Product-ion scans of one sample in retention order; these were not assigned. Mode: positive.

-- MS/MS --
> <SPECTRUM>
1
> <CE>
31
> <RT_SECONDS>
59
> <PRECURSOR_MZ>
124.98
peak_mz | rel. int.
57.18 | 0.086
68.09 | 0.166
69.04 | 0.273
79.17 | 0.056
80.04 | 0.086
81.07 | 0.362
82.14 | 0.289
83.09 | 0.117
84.03 | 0.031
90.48 | 0.022
91.99 | 0.020
93.98 | 0.029
95.47 | 0.067
96.36 | 0.400
97.09 | 0.857
98.15 | 0.152
106.15 | 0.367
107.06 | 1.000
108.17 | 0.097
109.04 | 0.033
115.73 | 0.085
125.15 | 0.205

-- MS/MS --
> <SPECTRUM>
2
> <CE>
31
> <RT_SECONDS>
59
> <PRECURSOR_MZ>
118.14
peak_mz | rel. int.
72.11 | 1.000

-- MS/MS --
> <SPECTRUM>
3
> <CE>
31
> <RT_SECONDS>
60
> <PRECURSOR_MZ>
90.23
peak_mz | rel. int.
61.05 | 0.076
62.07 | 0.368
72.13 | 1.000
73.08 | 0.042

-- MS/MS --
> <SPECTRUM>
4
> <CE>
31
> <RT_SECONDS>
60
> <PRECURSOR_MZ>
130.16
peak_mz | rel. int.
84.13 | 1.000
112.03 | 0.326

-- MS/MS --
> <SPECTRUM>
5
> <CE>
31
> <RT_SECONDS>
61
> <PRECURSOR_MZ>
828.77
peak_mz | rel. int.
486.66 | 0.354
730.08 | 0.734
764.18 | 0.276
809.53 | 0.719
810.99 | 1.000

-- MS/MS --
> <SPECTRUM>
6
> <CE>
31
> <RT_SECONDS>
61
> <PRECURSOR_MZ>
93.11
peak_mz | rel. int.
57.12 | 0.072
75.19 | 1.000

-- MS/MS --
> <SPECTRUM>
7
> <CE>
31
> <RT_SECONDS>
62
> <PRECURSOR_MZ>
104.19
peak_mz | rel. int.
62.12 | 1.000
86.09 | 0.803
87.09 | 0.143

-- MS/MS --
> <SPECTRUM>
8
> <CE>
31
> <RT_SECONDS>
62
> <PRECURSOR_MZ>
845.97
peak_mz | rel. int.
324.85 | 0.056
408.74 | 0.105
443.13 | 0.045
486.33 | 0.542
486.99 | 0.246
503.87 | 0.100
504.58 | 0.150
570.02 | 0.208
648.70 | 0.459
666.78 | 0.334
753.22 | 0.116
761.76 | 0.077
784.94 | 0.121
796.15 | 0.168
810.92 | 0.909
828.88 | 1.000

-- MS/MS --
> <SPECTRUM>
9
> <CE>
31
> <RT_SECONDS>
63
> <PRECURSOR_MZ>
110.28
peak_mz | rel. int.
55.19 | 0.029
67.03 | 0.034
68.12 | 0.082
69.13 | 0.023
81.34 | 0.048
82.14 | 0.139
83.10 | 0.227
92.40 | 0.125
93.14 | 1.000
110.14 | 0.040

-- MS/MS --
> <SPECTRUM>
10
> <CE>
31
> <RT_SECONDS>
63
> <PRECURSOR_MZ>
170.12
peak_mz | rel. int.
124.13 | 1.000
153.03 | 0.221

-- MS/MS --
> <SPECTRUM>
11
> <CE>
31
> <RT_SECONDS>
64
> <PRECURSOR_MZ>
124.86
peak_mz | rel. int.
81.41 | 0.024
97.08 | 1.000
107.05 | 0.044
125.07 | 0.036

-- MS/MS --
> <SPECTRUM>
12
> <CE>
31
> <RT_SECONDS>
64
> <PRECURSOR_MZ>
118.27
peak_mz | rel. int.
72.11 | 1.000
100.03 | 0.160

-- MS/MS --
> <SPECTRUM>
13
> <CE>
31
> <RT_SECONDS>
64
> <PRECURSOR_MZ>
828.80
peak_mz | rel. int.
324.66 | 1.000
485.21 | 0.334
486.49 | 0.779
487.09 | 0.110
707.93 | 0.174
711.35 | 0.336
749.48 | 0.698
774.25 | 0.477
809.30 | 0.606
810.34 | 0.130

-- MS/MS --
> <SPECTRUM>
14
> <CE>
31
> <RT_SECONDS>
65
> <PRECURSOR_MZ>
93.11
peak_mz | rel. int.
57.13 | 0.075
75.07 | 1.000

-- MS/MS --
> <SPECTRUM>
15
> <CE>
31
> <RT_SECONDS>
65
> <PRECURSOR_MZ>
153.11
peak_mz | rel. int.
107.09 | 0.333
136.04 | 1.000

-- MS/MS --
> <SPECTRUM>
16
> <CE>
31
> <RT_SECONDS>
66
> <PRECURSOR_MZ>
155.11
peak_mz | rel. int.
107.18 | 0.101
108.11 | 0.301
109.08 | 0.287
136.17 | 0.074
137.08 | 1.000
138.06 | 0.942

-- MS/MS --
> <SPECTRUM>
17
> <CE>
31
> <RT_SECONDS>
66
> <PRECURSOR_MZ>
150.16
peak_mz | rel. int.
104.08 | 0.294
133.05 | 1.000

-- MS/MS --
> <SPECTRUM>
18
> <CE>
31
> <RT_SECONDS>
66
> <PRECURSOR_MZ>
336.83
peak_mz | rel. int.
169.04 | 1.000

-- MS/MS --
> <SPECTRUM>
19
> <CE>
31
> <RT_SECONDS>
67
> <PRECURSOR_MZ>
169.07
peak_mz | rel. int.
123.13 | 0.038
124.11 | 0.037
126.03 | 0.046
141.07 | 1.000
142.03 | 0.057
151.03 | 0.226
152.04 | 0.275
153.08 | 0.026
169.13 | 0.037

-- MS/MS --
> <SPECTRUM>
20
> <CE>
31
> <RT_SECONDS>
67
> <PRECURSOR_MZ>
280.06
peak_mz | rel. int.
262.11 | 1.000

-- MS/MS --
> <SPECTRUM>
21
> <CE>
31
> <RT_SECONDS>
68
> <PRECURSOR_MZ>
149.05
peak_mz | rel. int.
104.07 | 0.325
131.15 | 0.160
133.06 | 1.000

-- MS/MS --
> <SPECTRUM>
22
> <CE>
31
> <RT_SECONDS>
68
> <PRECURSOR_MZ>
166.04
peak_mz | rel. int.
131.13 | 0.027
148.96 | 1.000

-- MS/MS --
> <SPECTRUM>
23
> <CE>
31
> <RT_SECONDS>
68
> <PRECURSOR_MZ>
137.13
peak_mz | rel. int.
65.09 | 0.052
73.08 | 0.028
77.92 | 0.021
81.08 | 0.100
90.11 | 0.018
94.26 | 0.017
95.11 | 0.044
100.02 | 0.012
101.01 | 0.021
110.29 | 0.029
118.97 | 0.275
137.14 | 1.000

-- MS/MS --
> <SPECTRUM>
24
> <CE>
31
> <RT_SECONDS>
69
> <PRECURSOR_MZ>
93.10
peak_mz | rel. int.
57.08 | 0.071
75.18 | 1.000

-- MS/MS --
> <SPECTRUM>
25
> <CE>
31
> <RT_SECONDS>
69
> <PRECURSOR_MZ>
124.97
peak_mz | rel. int.
55.36 | 0.022
57.09 | 0.036
67.99 | 0.105
69.13 | 0.283
79.14 | 0.099
80.27 | 0.062
81.33 | 0.285
82.16 | 0.160
83.14 | 0.161
95.27 | 0.117
96.17 | 0.175
97.17 | 0.909
98.10 | 0.071
106.02 | 0.201
107.18 | 1.000
108.25 | 0.067
116.20 | 0.032
125.11 | 0.181

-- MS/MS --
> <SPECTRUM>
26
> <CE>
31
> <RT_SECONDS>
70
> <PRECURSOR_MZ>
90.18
peak_mz | rel. int.
61.28 | 0.219
62.08 | 0.539
72.10 | 1.000
73.20 | 0.090

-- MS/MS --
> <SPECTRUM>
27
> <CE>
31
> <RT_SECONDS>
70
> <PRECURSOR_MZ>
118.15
peak_mz | rel. int.
72.13 | 1.000

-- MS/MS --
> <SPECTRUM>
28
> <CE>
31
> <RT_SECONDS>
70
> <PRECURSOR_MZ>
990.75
peak_mz | rel. int.
810.27 | 0.155
849.52 | 1.000

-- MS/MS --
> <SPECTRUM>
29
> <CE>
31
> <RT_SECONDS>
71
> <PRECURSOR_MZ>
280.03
peak_mz | rel. int.
262.11 | 1.000

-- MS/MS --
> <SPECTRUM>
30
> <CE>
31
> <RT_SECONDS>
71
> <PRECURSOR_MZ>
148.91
peak_mz | rel. int.
88.21 | 0.042
102.09 | 0.403
103.17 | 0.103
107.15 | 0.049
120.34 | 0.034
121.07 | 0.234
130.07 | 1.000
131.05 | 0.556
132.16 | 0.021

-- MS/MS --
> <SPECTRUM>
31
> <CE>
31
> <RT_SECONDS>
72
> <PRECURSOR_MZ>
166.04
peak_mz | rel. int.
120.17 | 0.023
131.08 | 0.026
149.02 | 1.000

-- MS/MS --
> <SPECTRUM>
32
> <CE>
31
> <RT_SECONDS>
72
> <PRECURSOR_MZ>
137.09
peak_mz | rel. int.
57.28 | 0.030
67.24 | 0.024
72.15 | 0.012
81.15 | 0.489
90.09 | 0.185
91.14 | 0.078
93.15 | 0.163
94.11 | 0.074
95.09 | 0.571
99.10 | 0.014
100.10 | 0.252
101.15 | 0.179
107.19 | 0.017
108.17 | 0.040
109.20 | 0.147
110.18 | 0.087
118.21 | 0.084
119.07 | 0.325
120.13 | 0.039
121.12 | 0.014
123.18 | 0.014
137.12 | 1.000

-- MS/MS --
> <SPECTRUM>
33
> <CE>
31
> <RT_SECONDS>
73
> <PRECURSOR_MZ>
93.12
peak_mz | rel. int.
57.11 | 0.068
75.16 | 1.000

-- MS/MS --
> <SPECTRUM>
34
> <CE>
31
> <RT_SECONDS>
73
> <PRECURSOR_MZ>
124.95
peak_mz | rel. int.
57.15 | 0.045
68.16 | 0.099
69.19 | 0.207
79.17 | 0.044
80.53 | 0.023
81.19 | 0.200
82.15 | 0.155
83.18 | 0.091
96.09 | 0.133
97.09 | 0.423
98.21 | 0.034
106.12 | 0.137
107.06 | 1.000
108.14 | 0.064
125.09 | 0.059

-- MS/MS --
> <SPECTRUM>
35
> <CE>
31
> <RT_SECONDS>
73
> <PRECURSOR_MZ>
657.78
peak_mz | rel. int.
267.90 | 0.113
292.15 | 0.170
316.18 | 0.221
367.10 | 0.286
446.60 | 0.492
527.46 | 0.132
528.35 | 0.057
595.90 | 0.193
601.07 | 1.000
605.20 | 0.192
608.50 | 0.479
617.37 | 0.482
631.70 | 0.407
639.67 | 0.290
640.29 | 0.109

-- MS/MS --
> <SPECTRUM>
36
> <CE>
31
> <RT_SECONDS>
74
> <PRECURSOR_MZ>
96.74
peak_mz | rel. int.
55.14 | 0.147
68.97 | 0.634
79.21 | 1.000
96.49 | 0.058

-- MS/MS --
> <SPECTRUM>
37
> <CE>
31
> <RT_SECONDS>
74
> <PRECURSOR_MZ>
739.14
peak_mz | rel. int.
273.28 | 0.394
324.96 | 1.000
325.93 | 0.411
413.63 | 0.136
456.06 | 0.196
516.93 | 0.110
648.46 | 0.731
689.85 | 0.699
707.11 | 0.471
709.14 | 0.563
721.20 | 0.207

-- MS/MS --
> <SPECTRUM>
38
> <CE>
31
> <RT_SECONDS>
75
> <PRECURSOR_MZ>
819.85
peak_mz | rel. int.
316.13 | 0.358
324.79 | 0.135
328.22 | 0.109
407.70 | 0.608
409.51 | 0.428
444.85 | 0.452
503.16 | 0.119
514.68 | 0.248
545.04 | 0.411
561.85 | 0.228
592.51 | 0.227
647.79 | 0.709
648.59 | 0.243
656.54 | 1.000
676.15 | 0.663
677.15 | 0.620
727.92 | 0.086
737.18 | 0.722
764.35 | 0.254
770.40 | 0.158
793.10 | 0.618
802.94 | 0.287

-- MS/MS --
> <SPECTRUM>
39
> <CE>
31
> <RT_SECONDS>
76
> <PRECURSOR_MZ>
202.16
peak_mz | rel. int.
62.12 | 0.080
102.10 | 1.000
146.18 | 0.081

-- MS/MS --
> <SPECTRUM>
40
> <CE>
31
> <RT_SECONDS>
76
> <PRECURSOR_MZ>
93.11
peak_mz | rel. int.
57.08 | 0.120
75.06 | 1.000

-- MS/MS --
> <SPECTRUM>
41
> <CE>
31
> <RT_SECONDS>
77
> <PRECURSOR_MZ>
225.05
peak_mz | rel. int.
208.03 | 1.000

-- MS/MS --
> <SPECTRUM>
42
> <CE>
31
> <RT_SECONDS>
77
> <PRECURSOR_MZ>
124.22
peak_mz | rel. int.
107.03 | 1.000

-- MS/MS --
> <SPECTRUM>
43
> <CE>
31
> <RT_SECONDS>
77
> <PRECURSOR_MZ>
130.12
peak_mz | rel. int.
84.08 | 1.000
85.06 | 0.020
102.04 | 0.021

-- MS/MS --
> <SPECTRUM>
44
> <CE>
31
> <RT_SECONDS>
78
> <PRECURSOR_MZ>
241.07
peak_mz | rel. int.
84.10 | 0.213
98.17 | 0.036
128.15 | 0.310
129.21 | 0.022
144.19 | 0.158
158.14 | 0.022
168.11 | 0.055
196.09 | 1.000
197.17 | 0.124
213.18 | 0.054
223.04 | 0.037
224.04 | 0.051
241.28 | 0.061

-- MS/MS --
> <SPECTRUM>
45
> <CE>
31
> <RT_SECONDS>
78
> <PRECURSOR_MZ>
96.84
peak_mz | rel. int.
55.20 | 0.246
68.08 | 0.122
69.08 | 0.531
79.13 | 1.000
97.10 | 0.084

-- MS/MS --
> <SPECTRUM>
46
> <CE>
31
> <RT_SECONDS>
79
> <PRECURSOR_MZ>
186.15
peak_mz | rel. int.
140.17 | 0.237
168.34 | 0.084
169.12 | 1.000

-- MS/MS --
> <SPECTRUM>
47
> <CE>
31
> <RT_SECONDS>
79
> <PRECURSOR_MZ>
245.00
peak_mz | rel. int.
113.05 | 1.000

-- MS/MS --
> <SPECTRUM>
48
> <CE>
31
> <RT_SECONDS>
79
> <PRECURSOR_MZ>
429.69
peak_mz | rel. int.
152.14 | 0.098
169.02 | 0.069
185.20 | 0.066
186.22 | 0.352
256.08 | 0.088
326.22 | 0.076
328.35 | 0.078
341.13 | 1.000
342.18 | 0.149
343.67 | 0.052
353.01 | 0.179
354.10 | 0.061
358.32 | 0.081
385.26 | 0.089
385.96 | 0.057
399.09 | 0.052
402.02 | 0.082
412.33 | 0.146
413.21 | 0.198
418.96 | 0.072
420.10 | 0.057
421.93 | 0.142

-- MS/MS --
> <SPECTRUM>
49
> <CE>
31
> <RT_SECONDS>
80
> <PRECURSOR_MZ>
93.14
peak_mz | rel. int.
57.10 | 0.121
75.07 | 1.000

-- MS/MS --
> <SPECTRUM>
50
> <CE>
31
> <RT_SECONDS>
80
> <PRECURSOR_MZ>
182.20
peak_mz | rel. int.
136.11 | 0.250
165.02 | 1.000

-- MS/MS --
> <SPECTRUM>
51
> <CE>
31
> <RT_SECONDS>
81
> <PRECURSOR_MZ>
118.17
peak_mz | rel. int.
58.20 | 0.027
72.15 | 0.366
76.11 | 0.038
100.09 | 1.000

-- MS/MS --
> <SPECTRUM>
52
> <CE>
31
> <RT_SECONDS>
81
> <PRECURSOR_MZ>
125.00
peak_mz | rel. int.
57.20 | 0.033
68.19 | 0.037
69.10 | 0.150
79.08 | 0.020
81.18 | 0.120
82.15 | 0.102
83.12 | 0.055
93.05 | 0.021
96.14 | 0.090
97.16 | 0.253
106.21 | 0.087
107.08 | 1.000
108.14 | 0.054
109.08 | 0.022
125.18 | 0.042

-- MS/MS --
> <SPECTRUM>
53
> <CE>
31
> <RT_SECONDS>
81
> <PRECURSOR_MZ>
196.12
peak_mz | rel. int.
164.07 | 0.039
178.03 | 1.000
179.11 | 0.067
196.05 | 0.283

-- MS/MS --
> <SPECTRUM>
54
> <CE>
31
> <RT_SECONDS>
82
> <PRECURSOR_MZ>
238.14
peak_mz | rel. int.
178.14 | 0.044
192.13 | 0.087
193.41 | 0.021
194.11 | 0.265
195.18 | 0.023
202.15 | 0.028
220.09 | 1.000
221.16 | 0.097

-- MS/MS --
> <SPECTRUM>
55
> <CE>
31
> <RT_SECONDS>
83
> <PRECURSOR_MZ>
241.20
peak_mz | rel. int.
84.14 | 0.226
98.23 | 0.032
126.17 | 0.021
128.13 | 0.287
129.25 | 0.020
144.18 | 0.136
158.16 | 0.025
168.16 | 0.045
196.06 | 1.000
197.14 | 0.110
213.14 | 0.067
220.17 | 0.027
222.12 | 0.148
223.17 | 0.030
241.23 | 0.053

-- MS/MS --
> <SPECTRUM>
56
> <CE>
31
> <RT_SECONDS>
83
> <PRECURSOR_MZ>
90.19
peak_mz | rel. int.
58.86 | 0.028
60.63 | 0.119
61.49 | 0.198
62.10 | 0.434
72.02 | 1.000
73.09 | 0.029

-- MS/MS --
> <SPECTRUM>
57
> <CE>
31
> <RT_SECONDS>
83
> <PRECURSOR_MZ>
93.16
peak_mz | rel. int.
57.11 | 0.116
75.13 | 1.000

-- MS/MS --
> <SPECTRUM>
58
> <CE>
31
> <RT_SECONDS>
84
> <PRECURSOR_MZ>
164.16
peak_mz | rel. int.
89.18 | 0.229
101.19 | 0.053
103.06 | 0.036
107.06 | 0.692
108.14 | 0.061
117.27 | 0.059
118.03 | 0.190
119.11 | 0.077
121.11 | 0.049
130.84 | 0.041
131.95 | 1.000
132.96 | 0.086
134.03 | 0.610
135.14 | 0.072
136.08 | 0.061
137.04 | 0.264
145.08 | 0.208
146.07 | 0.203
147.08 | 0.149
149.07 | 0.053
150.02 | 0.053
164.05 | 0.123

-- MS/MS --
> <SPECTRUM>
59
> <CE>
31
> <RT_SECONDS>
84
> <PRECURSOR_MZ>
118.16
peak_mz | rel. int.
72.14 | 1.000
100.08 | 0.153

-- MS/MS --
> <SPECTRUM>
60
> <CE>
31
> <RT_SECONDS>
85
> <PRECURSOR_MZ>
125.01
peak_mz | rel. int.
67.26 | 0.021
68.13 | 0.099
69.07 | 0.225
79.17 | 0.022
80.19 | 0.029
81.23 | 0.158
82.22 | 0.178
83.18 | 0.034
84.21 | 0.028
95.15 | 0.030
96.16 | 0.095
97.12 | 0.250
98.20 | 0.024
106.02 | 0.099
107.07 | 1.000
108.05 | 0.193
125.13 | 0.100

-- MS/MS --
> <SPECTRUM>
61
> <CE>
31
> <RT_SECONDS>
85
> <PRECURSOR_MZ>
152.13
peak_mz | rel. int.
89.12 | 0.037
93.13 | 0.087
107.13 | 0.933
108.16 | 0.128
109.16 | 0.183
110.21 | 0.037
121.07 | 0.058
123.09 | 0.273
124.11 | 0.081
125.19 | 0.020
133.14 | 0.159
134.95 | 1.000
136.09 | 0.027

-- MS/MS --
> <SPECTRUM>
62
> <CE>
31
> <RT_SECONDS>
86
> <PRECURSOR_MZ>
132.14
peak_mz | rel. int.
86.27 | 1.000

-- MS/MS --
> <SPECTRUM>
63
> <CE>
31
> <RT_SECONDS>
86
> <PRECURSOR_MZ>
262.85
peak_mz | rel. int.
86.22 | 0.027
132.19 | 1.000
173.03 | 0.068
187.00 | 0.098
217.13 | 0.024
230.87 | 0.223
244.18 | 0.021
245.13 | 0.039
248.94 | 0.024

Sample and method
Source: Rattus norvegicus
MS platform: Thermo Q Exactive Orbitrap
Study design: Study of cerebral metabolite pools in rat brain after acute cocaine injection and after withdrawal following repeated cocaine, compared with controls.
Run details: method: positive mode, reversed phase C18-PFP; material: brain tissue; chromatography: Reversed phase; ACE Excel 2 C18-PFP (100 x 2.1mm, 2um)
Dataset: Cocaine administration and withdrawal
Repository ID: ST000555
